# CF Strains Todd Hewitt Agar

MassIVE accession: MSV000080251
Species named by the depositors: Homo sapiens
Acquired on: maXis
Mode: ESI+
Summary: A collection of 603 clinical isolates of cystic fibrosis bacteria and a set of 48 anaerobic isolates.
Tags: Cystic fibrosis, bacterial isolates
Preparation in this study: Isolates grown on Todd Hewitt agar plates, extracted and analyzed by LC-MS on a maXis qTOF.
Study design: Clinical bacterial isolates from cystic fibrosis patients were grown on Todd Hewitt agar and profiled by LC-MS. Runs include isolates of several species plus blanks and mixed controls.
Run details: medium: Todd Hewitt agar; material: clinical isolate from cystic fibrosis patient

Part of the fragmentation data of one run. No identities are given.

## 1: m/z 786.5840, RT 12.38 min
87.0466 : 17, 176.0686 : 14, 200.9497 : 15, 204.1325 : 14, 226.9514 : 29, 227.9216 : 13, 238.0527 : 17, 242.9451 : 13, 243.9439 : 36, 262.1653 : 13, 312.0371 : 14, 320.8635 : 22, 359.0482 : 14, 362.9218 : 17, 369.0844 : 13, 432.9252 : 13, 467.2024 : 12, 610.2282 : 14, 679.4421 : 12, 784.4705 : 14, 784.5548 : 24, 786.5802 : 100

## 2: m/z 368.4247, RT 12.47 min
96.9208 : 50, 131.0924 : 59, 149.1311 : 41, 166.1574 : 51, 176.0678 : 38, 182.9160 : 22, 183.1822 : 47, 184.8839 : 35, 185.8881 : 23, 186.9874 : 37, 225.1066 : 52, 231.1053 : 55, 234.9775 : 31, 273.0628 : 45, 275.7136 : 37, 321.1454 : 35, 324.3221 : 100, 324.8969 : 31, 325.3264 : 81, 326.3389 : 47, 350.3332 : 37

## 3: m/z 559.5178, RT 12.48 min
90.9790 : 49, 135.0061 : 22, 148.9173 : 23, 158.9656 : 25, 176.0731 : 27, 216.9202 : 39, 218.9221 : 23, 226.9464 : 43, 256.9041 : 22, 286.0388 : 26, 286.9969 : 23, 340.1573 : 30, 351.4056 : 25, 352.9128 : 24, 355.0634 : 22, 427.2746 : 24, 489.2995 : 27, 495.8335 : 22, 515.3185 : 28, 538.5192 : 24, 557.4430 : 34, 559.5181 : 100

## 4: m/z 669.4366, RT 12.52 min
80.9510 : 10, 90.9750 : 10, 110.8462 : 10, 132.9844 : 12, 158.9657 : 11, 162.0138 : 10, 162.0493 : 12, 177.1093 : 10, 226.9536 : 26, 227.9454 : 10, 243.9468 : 14, 283.2688 : 15, 304.9247 : 10, 311.2913 : 19, 328.1109 : 11, 328.9649 : 11, 340.9598 : 12, 366.8495 : 11, 416.7823 : 11, 586.4506 : 11, 667.4883 : 20, 669.4356 : 100

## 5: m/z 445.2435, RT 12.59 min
80.9656 : 20, 90.9734 : 14, 107.9668 : 12, 128.9573 : 13, 150.0965 : 14, 158.9631 : 14, 162.0549 : 13, 175.0317 : 14, 176.0663 : 25, 208.2377 : 11, 210.0604 : 14, 211.0932 : 14, 266.1660 : 12, 273.7238 : 14, 274.1120 : 12, 341.1895 : 42, 377.1028 : 12, 383.1646 : 12, 430.4449 : 12, 442.8024 : 12, 443.2947 : 12, 445.2448 : 100

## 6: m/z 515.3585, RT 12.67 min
107.9710 : 14, 135.0033 : 13, 150.1015 : 13, 175.0419 : 16, 176.0660 : 31, 182.8947 : 13, 203.1799 : 14, 205.0800 : 12, 217.0791 : 12, 221.0866 : 13, 226.9538 : 22, 245.1339 : 14, 247.1656 : 17, 255.0597 : 15, 296.1212 : 15, 310.9895 : 14, 322.9617 : 13, 451.0142 : 15, 469.3024 : 13, 513.3356 : 20, 513.4122 : 25, 515.3552 : 100

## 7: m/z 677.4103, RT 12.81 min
138.1259 : 13, 185.8848 : 10, 200.9504 : 14, 226.9566 : 11, 305.1398 : 13, 330.9580 : 11, 336.8792 : 13, 368.0345 : 10, 380.2386 : 14, 412.7619 : 14, 431.2933 : 12, 475.9868 : 13, 482.5312 : 11, 496.5051 : 12, 508.2277 : 15, 537.3924 : 22, 538.3979 : 16, 539.3944 : 21, 585.3629 : 11, 607.4071 : 11, 636.9631 : 12, 677.4086 : 100

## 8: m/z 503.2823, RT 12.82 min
108.0802 : 12, 175.0359 : 15, 177.0645 : 11, 182.8968 : 10, 184.9079 : 15, 242.1062 : 13, 252.8857 : 20, 268.0530 : 12, 275.2710 : 10, 283.9969 : 14, 284.8283 : 10, 302.0161 : 10, 391.3115 : 10, 393.2215 : 13, 399.2358 : 24, 420.5085 : 13, 447.2591 : 12, 457.1296 : 15, 457.2812 : 31, 500.4871 : 15, 501.4119 : 24, 503.2842 : 100

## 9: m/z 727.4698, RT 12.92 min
145.0822 : 10, 165.1023 : 9, 179.1810 : 8, 186.1257 : 8, 203.1261 : 9, 216.9167 : 10, 226.9518 : 14, 253.8784 : 8, 256.0241 : 8, 261.1676 : 8, 301.0829 : 8, 315.8435 : 8, 327.1422 : 8, 352.1794 : 8, 420.8880 : 8, 545.3748 : 7, 592.8112 : 8, 685.4321 : 100, 686.4378 : 61, 687.0939 : 8, 687.4497 : 23, 725.5833 : 8

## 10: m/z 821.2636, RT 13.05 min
152.9591 : 4, 157.9978 : 4, 158.0739 : 7, 160.0985 : 4, 200.0894 : 4, 215.0999 : 4, 215.1349 : 4, 242.8835 : 4, 244.1244 : 5, 405.8731 : 5, 568.0052 : 4, 650.8776 : 4, 664.4521 : 4, 667.9307 : 4, 683.1193 : 4, 684.6840 : 4, 685.3150 : 100, 685.4307 : 5, 686.3185 : 39, 687.3201 : 17, 688.2996 : 4, 691.3839 : 4

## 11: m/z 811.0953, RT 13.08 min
87.0151 : 11, 146.9521 : 11, 147.1016 : 12, 148.0359 : 15, 149.0288 : 12, 150.0548 : 14, 150.0747 : 13, 174.9737 : 11, 186.8742 : 11, 198.9054 : 12, 269.9000 : 11, 270.8772 : 13, 271.9413 : 13, 464.1880 : 11, 578.3188 : 11, 649.1849 : 11, 658.8066 : 11, 685.0865 : 12, 685.1884 : 100, 686.1960 : 23, 703.1782 : 13, 809.2618 : 17

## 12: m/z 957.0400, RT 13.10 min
87.0150 : 9, 158.9072 : 15, 200.0500 : 12, 203.0636 : 9, 226.7548 : 7, 226.8691 : 100, 233.0865 : 9, 252.7868 : 14, 261.0809 : 12, 294.8318 : 40, 299.0420 : 11, 300.8549 : 9, 382.9867 : 9, 420.7361 : 8, 547.7170 : 8, 614.8730 : 10, 666.1505 : 11, 685.1943 : 30, 685.2974 : 7, 686.1955 : 16, 750.1848 : 8, 953.2885 : 7

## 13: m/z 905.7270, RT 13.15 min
157.1438 : 6, 226.9497 : 10, 238.2627 : 5, 241.1765 : 11, 242.2827 : 100, 243.1130 : 6, 243.2863 : 28, 243.9374 : 6, 244.0850 : 4, 244.2201 : 7, 247.1225 : 5, 362.9182 : 10, 430.9138 : 9, 498.8987 : 4, 551.3246 : 7, 566.8812 : 6, 607.3918 : 8, 608.3884 : 5, 659.9152 : 4, 663.4461 : 18, 664.4496 : 11, 772.0705 : 4
